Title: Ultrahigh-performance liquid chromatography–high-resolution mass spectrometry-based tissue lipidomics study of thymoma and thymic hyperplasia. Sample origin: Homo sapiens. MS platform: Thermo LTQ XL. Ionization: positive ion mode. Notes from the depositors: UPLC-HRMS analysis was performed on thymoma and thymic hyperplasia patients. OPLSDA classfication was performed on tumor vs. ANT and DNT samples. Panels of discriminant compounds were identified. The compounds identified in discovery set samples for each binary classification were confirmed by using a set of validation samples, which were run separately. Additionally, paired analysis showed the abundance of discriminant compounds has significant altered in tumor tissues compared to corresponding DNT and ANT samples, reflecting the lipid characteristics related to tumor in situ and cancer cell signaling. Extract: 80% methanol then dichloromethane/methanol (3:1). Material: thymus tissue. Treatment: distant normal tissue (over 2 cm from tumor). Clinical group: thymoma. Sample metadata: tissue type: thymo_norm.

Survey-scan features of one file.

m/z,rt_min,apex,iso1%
631.608,0.85,1.4e4,53
410.346,0.85,1.2e4,-
276.233,0.85,9.3e3,-
442.315,0.85,7.4e3,-
353.120,0.85,7.2e3,-
441.328,0.85,6.0e3,-
452.384,0.85,5.9e3,-
246.222,0.85,5.5e3,-
508.317,0.85,4.5e3,-
273.254,0.85,4.2e3,-
482.370,0.85,4.1e3,-
366.321,0.86,3.4e4,11
370.295,0.86,2.0e4,-
384.337,0.86,2.0e4,-
125.107,0.86,1.8e4,-
532.529,0.86,1.4e4,-
252.233,0.86,8.7e3,-
328.321,0.86,8.2e3,-
388.393,0.86,6.1e3,-
576.331,0.88,3.9e4,17
463.130,0.88,3.9e4,19
350.290,0.88,2.8e4,-
384.356,0.88,2.1e4,-
726.565,0.88,1.8e4,-
384.360,0.88,1.8e4,-
384.334,0.88,1.7e4,-
296.331,0.88,1.2e4,-
305.269,0.88,1.1e4,-
577.332,0.88,1.0e4,-
656.487,0.88,9.7e3,-
172.133,0.88,7.5e3,-
364.854,0.88,7.1e3,-
620.404,0.88,6.7e3,-
384.366,0.88,6.7e3,-
664.429,0.88,5.5e3,-
371.362,0.88,4.9e3,-
429.393,0.88,4.6e3,-
314.305,0.88,4.5e3,-
702.535,0.88,4.1e3,-
194.060,0.88,4.0e3,-
